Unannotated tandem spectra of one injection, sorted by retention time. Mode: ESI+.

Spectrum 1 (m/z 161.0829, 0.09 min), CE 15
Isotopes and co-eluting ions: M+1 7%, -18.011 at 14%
     Mass    I(rel)
   77.034      1.00
   91.047      0.54
   92.029      0.33
  103.021      0.42
  103.045      0.22
  105.063      0.64
  115.046      0.53
  123.072      0.45
  135.084      0.47
  147.058      0.39

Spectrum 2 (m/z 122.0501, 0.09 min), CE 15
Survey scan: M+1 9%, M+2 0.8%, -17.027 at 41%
     Mass    I(rel)
   77.032      0.79
   77.035      0.23
   78.036      0.28
  105.024      1.00
  119.078      0.56

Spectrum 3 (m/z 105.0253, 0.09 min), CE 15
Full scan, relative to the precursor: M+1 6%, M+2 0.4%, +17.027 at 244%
     Mass    I(rel)
   94.035      1.00

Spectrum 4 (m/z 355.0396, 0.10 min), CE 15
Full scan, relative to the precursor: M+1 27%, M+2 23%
     Mass    I(rel)
   73.043      0.39
  221.113      0.13
  224.987      0.17
  240.925      0.21
  248.964      0.41
  250.946      0.59
  260.986      0.38
  266.975      1.00
  268.954      0.61
  268.970      0.45
  324.956      0.17
  352.171      0.81
  355.044      0.97

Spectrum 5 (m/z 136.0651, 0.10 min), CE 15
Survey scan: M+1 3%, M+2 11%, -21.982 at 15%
     Mass    I(rel)
   91.022      0.11
   91.047      1.00
   93.027      0.33
  109.004      0.23

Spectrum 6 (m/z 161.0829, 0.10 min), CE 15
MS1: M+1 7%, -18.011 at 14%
     Mass    I(rel)
  109.092      0.33
  117.056      0.39
  119.050      0.88
  131.016      0.39
  133.053      0.95
  133.057      1.00
  137.049      0.26
  137.082      0.28
  143.011      0.46
  145.052      0.57

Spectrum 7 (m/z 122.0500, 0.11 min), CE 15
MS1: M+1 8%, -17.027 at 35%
     Mass    I(rel)
   77.032      0.59
   77.036      0.42
   79.040      0.42
   79.046      0.12
   93.063      0.30
  105.026      1.00
  122.050      0.32

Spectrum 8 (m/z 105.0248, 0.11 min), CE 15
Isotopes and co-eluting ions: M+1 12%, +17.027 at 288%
     Mass    I(rel)
   77.034      1.00
  105.025      0.84

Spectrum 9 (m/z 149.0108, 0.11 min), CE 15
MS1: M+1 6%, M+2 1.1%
     Mass    I(rel)
   94.046      1.00
  105.059      0.42
  121.018      0.63
  136.077      0.86
  138.056      0.65
  149.010      0.67

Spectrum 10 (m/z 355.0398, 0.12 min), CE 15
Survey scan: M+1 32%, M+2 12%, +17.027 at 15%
     Mass    I(rel)
   73.040      0.09
  174.165      0.13
  178.945      0.14
  214.949      0.10
  224.916      0.11
  250.948      0.23
  252.942      0.06
  266.973      0.35
  266.979      1.00
  268.973      0.10
  270.958      0.21
  272.175      0.08
  306.708      0.12
  324.956      0.19
  324.963      0.07
  325.962      0.10
  340.983      0.14
  355.039      0.22

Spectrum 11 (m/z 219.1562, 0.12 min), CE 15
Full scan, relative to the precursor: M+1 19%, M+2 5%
     Mass    I(rel)
   77.033      0.74
   91.049      0.35
  107.075      0.35
  121.092      1.00
  131.076      0.61
  133.095      0.70
  135.105      0.35
  139.104      0.56
  152.051      0.82
  155.066      0.50
  161.122      0.55
  167.075      0.46
  176.088      0.44
  178.063      0.62
  191.067      0.36
  201.150      0.65
  203.128      0.63
  219.155      0.84

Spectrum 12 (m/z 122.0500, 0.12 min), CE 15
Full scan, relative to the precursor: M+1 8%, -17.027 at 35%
     Mass    I(rel)
   77.033      0.73
   78.035      0.46
  105.025      1.00
  105.045      0.52
  122.053      0.57

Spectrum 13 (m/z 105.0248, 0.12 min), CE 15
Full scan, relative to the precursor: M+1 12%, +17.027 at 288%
     Mass    I(rel)
   77.032      1.00
   92.051      0.48

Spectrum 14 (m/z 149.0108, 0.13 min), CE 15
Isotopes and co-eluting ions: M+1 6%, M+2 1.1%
     Mass    I(rel)
   69.026      0.38
   91.049      0.69
  103.030      0.80
  103.044      0.42
  116.052      0.34
  118.055      0.34
  121.017      0.29
  122.022      1.00
  124.078      0.90

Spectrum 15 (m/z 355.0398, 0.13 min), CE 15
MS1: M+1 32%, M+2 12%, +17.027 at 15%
     Mass    I(rel)
  190.984      0.15
  196.966      0.09
  206.974      0.06
  207.017      0.17
  250.948      0.54
  251.946      0.63
  266.099      0.09
  266.974      1.00
  268.969      0.16
  268.981      0.21
  269.967      0.25
  284.983      0.13
  286.982      0.16
  324.952      0.27
  340.986      0.08
  355.042      0.77

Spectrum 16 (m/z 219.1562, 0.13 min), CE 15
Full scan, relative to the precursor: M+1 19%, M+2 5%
     Mass    I(rel)
   91.049      0.39
   93.062      0.22
  105.061      0.28
  107.076      0.23
  109.066      0.18
  115.046      0.26
  119.075      0.25
  122.094      0.34
  133.091      0.23
  135.072      0.17
  147.104      0.20
  161.121      0.34
  165.113      0.33
  188.101      0.26
  192.070      0.19
  202.059      0.19
  203.126      0.29
  219.158      1.00

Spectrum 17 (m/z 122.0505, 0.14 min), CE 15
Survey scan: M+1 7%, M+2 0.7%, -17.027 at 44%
     Mass    I(rel)
   77.032      0.44
   80.051      0.19
   85.043      0.25
  106.031      0.85
  122.050      1.00

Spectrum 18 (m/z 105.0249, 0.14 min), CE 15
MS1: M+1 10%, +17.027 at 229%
     Mass    I(rel)
  105.028      1.00

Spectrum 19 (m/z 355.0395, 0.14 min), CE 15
     Mass    I(rel)
  196.956      0.23
  222.917      0.28
  223.915      0.11
  250.948      0.55
  251.164      0.14
  266.976      0.14
  267.973      0.59
  268.954      0.27
  268.975      1.00
  286.028      0.13
  303.995      0.53
  324.953      0.22
  324.967      0.20
  355.036      0.23
  355.044      0.89

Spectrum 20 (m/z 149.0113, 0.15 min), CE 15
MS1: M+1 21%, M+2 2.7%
     Mass    I(rel)
   80.048      1.00
   91.048      0.61
   92.042      0.35
  121.019      0.23
  121.055      0.50
  123.144      0.27
  131.017      0.98
  136.079      0.47
  138.055      0.45

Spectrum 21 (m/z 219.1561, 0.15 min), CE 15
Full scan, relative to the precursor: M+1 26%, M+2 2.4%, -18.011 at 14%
     Mass    I(rel)
  111.073      0.19
  114.974      0.14
  134.092      0.28
  134.101      0.17
  135.073      0.21
  141.062      0.35
  142.064      0.22
  151.064      0.18
  157.086      0.17
  159.105      0.19
  161.084      0.38
  193.083      0.28
  193.089      0.16
  203.123      0.45
  203.128      0.81
  204.130      0.19
  205.037      0.39
  219.158      1.00

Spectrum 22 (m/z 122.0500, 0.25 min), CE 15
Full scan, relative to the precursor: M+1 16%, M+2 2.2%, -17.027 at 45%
     Mass    I(rel)
   77.032      0.61
   79.046      0.46
  105.024      1.00

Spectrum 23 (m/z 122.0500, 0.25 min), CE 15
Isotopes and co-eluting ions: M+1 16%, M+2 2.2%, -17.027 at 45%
     Mass    I(rel)
   77.034      0.45
  105.024      1.00

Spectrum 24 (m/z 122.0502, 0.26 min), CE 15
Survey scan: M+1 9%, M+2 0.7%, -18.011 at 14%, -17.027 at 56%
     Mass    I(rel)
   79.049      0.72
  106.031      1.00

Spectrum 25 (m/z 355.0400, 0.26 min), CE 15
     Mass    I(rel)
  222.917      0.16
  250.949      0.39
  266.977      1.00
  268.972      0.32
  340.991      0.29

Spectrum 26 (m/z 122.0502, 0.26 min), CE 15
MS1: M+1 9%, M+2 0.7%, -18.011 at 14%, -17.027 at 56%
     Mass    I(rel)
   77.032      1.00
   93.060      0.81
  105.026      0.67
  110.026      0.49

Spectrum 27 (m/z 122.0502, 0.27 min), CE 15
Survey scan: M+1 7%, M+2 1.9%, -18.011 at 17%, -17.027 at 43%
     Mass    I(rel)
   79.048      0.48
   93.038      1.00

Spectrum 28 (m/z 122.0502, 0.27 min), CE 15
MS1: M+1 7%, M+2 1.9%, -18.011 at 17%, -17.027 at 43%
     Mass    I(rel)
  105.024      1.00
  105.028      0.32
  108.050      0.73

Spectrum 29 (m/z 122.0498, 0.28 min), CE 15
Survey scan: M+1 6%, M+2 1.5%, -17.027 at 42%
     Mass    I(rel)
   77.031      1.00
   79.048      0.92

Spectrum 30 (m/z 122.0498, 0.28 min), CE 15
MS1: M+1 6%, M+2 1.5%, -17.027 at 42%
     Mass    I(rel)
   79.048      1.00
   95.043      0.78
  105.276      0.37
  106.029      0.51

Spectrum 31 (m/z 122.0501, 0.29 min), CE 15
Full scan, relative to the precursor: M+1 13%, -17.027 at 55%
     Mass    I(rel)
   77.034      1.00
   79.048      0.83
  122.048      0.80

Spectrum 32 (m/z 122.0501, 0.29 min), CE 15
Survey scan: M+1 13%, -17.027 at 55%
     Mass    I(rel)
   77.030      0.15
   77.034      0.56
  106.029      1.00

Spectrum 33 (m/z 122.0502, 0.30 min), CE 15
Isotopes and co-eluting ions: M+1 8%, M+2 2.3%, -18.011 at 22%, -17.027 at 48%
     Mass    I(rel)
   77.031      1.00

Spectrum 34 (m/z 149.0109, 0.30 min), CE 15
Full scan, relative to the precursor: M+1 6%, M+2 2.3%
     Mass    I(rel)
   77.030      0.07
  102.026      0.24
  105.062      0.07
  149.009      1.00

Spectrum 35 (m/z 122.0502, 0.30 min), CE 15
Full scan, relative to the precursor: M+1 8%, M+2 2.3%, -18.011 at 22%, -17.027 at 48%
     Mass    I(rel)
  104.118      0.69
  105.024      1.00

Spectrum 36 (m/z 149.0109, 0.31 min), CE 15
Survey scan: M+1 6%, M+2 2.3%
     Mass    I(rel)
   65.034      0.47
   81.064      0.65
  108.047      0.31
  121.054      1.00
  125.038      0.38
  136.075      0.22
  149.012      0.78

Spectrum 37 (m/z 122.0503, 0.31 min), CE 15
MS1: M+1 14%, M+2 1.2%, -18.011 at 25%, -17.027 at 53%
     Mass    I(rel)
  105.025      1.00
  105.875      0.29
  106.029      0.95
  122.050      0.29

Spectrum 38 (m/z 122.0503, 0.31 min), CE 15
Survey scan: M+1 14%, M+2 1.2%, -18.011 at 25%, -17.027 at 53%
     Mass    I(rel)
   77.035      1.00
  105.023      0.52
  122.048      0.97

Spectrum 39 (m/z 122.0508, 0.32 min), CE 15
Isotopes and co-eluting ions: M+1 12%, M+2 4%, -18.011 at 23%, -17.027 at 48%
     Mass    I(rel)
   79.046      0.88
  105.026      1.00
  106.028      0.35

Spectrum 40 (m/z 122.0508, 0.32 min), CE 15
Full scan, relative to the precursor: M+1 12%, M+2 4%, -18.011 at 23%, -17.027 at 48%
     Mass    I(rel)
   97.070      1.00

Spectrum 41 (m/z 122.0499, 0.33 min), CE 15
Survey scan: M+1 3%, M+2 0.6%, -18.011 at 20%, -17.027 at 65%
     Mass    I(rel)
   77.032      0.35
   78.037      1.00
   79.051      0.40
  105.026      0.57

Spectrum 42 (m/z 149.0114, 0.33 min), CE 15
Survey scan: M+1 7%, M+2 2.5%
     Mass    I(rel)
   94.027      0.45
  107.038      0.42
  121.020      0.82
  129.059      0.51
  131.022      0.79
  149.011      1.00

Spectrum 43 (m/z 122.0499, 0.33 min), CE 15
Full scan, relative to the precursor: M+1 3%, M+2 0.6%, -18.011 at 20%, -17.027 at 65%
     Mass    I(rel)
   77.032      0.96
   79.047      0.67
  122.049      1.00

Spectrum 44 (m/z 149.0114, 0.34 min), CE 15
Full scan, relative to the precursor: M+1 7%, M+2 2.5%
     Mass    I(rel)
  106.064      0.15
  121.018      1.00
  122.021      0.16
  130.019      0.33
  138.059      0.34

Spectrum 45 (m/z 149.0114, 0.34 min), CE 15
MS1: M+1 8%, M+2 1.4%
     Mass    I(rel)
   65.031      0.50
   93.062      0.63
   97.019      0.39
  107.076      0.91
  120.033      0.35
  121.020      1.00
  121.054      0.32
  122.024      0.91
  126.038      0.63

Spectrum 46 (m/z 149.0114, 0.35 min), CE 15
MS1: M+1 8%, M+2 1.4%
     Mass    I(rel)
   92.718      0.48
  112.038      1.00
  142.372      0.73

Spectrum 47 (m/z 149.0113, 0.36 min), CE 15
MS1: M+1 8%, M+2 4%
     Mass    I(rel)
   78.029      1.00
   93.066      0.16
  107.039      0.27
  121.020      0.11
  130.140      0.29
  134.063      0.39
  135.069      0.14
  149.011      0.27

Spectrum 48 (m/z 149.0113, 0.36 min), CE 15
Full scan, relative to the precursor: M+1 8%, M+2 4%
     Mass    I(rel)
   91.049      0.07
  106.069      0.26
  109.094      0.36
  122.020      0.24
  130.019      1.00
  131.038      0.22

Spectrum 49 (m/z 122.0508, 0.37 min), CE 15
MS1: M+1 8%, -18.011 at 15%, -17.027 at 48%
     Mass    I(rel)
   79.050      0.43
   94.056      1.00
  105.025      0.37

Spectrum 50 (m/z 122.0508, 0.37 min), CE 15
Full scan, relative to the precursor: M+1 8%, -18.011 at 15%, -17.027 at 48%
     Mass    I(rel)
   77.032      0.70
   80.045      1.00

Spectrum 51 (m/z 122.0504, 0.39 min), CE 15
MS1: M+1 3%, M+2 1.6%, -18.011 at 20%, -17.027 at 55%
     Mass    I(rel)
   77.031      0.51
   79.047      0.51
   80.050      0.36
  105.027      0.40
  107.041      1.00

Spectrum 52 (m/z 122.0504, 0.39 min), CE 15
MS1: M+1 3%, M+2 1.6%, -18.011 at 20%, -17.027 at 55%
     Mass    I(rel)
   81.025      1.00
  105.082      0.80

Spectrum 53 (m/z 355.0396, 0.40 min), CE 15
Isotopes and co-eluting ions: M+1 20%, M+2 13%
     Mass    I(rel)
   73.041      0.81
  133.088      0.18
  223.923      0.26
  250.948      0.38
  250.953      0.16
  251.945      0.48
  266.977      0.31
  267.970      0.14
  268.973      0.09
  268.979      0.28
  281.722      0.33
  285.232      1.00
  317.007      0.15
  340.981      0.25
  355.039      0.44

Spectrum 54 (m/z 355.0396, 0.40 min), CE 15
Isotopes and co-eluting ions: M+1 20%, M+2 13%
     Mass    I(rel)
   73.040      0.33
  252.949      0.23
  266.970      0.33
  266.977      1.00
  267.975      0.27
  267.984      0.06
  269.080      0.14
  281.072      0.11
  284.979      0.11
  284.986      0.08
  284.995      0.21
  286.983      0.38
  310.943      0.24
  322.969      0.20
  340.996      0.10
  341.988      0.14
  349.120      0.47
  355.039      0.29

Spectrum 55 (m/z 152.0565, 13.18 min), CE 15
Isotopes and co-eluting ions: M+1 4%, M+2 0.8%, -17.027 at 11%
     Mass    I(rel)
   86.062      0.83
  110.034      0.70
  135.030      0.93
  152.058      1.00

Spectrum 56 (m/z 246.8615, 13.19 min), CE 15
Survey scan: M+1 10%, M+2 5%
     Mass    I(rel)
   52.932      0.73
   72.938      0.63
  128.087      0.64
  128.873      0.64
  136.061      0.32
  139.053      0.58
  147.056      0.88
  156.867      1.00
  187.884      0.59
  191.081      0.98
  198.916      0.92
  200.244      0.32
  214.800      0.64
  229.221      0.53
  231.133      0.32

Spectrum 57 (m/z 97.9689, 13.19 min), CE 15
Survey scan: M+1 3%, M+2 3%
     Mass    I(rel)
   55.532      0.41
   55.863      1.00
   58.696      0.21

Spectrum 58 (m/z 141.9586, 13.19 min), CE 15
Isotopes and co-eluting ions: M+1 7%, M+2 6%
     Mass    I(rel)
   52.217      1.00
   53.826      0.45
   64.260      0.89
   97.596      0.64

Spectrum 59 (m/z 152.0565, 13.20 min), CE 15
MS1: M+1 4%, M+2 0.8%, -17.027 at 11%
     Mass    I(rel)
  152.066      1.00

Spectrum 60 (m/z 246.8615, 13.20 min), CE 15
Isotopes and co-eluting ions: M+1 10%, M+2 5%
     Mass    I(rel)
   67.180      0.77
   76.532      0.59
  165.072      0.38
  165.147      0.38
  170.056      1.00

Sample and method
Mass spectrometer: Waters SYNAPT G2-S
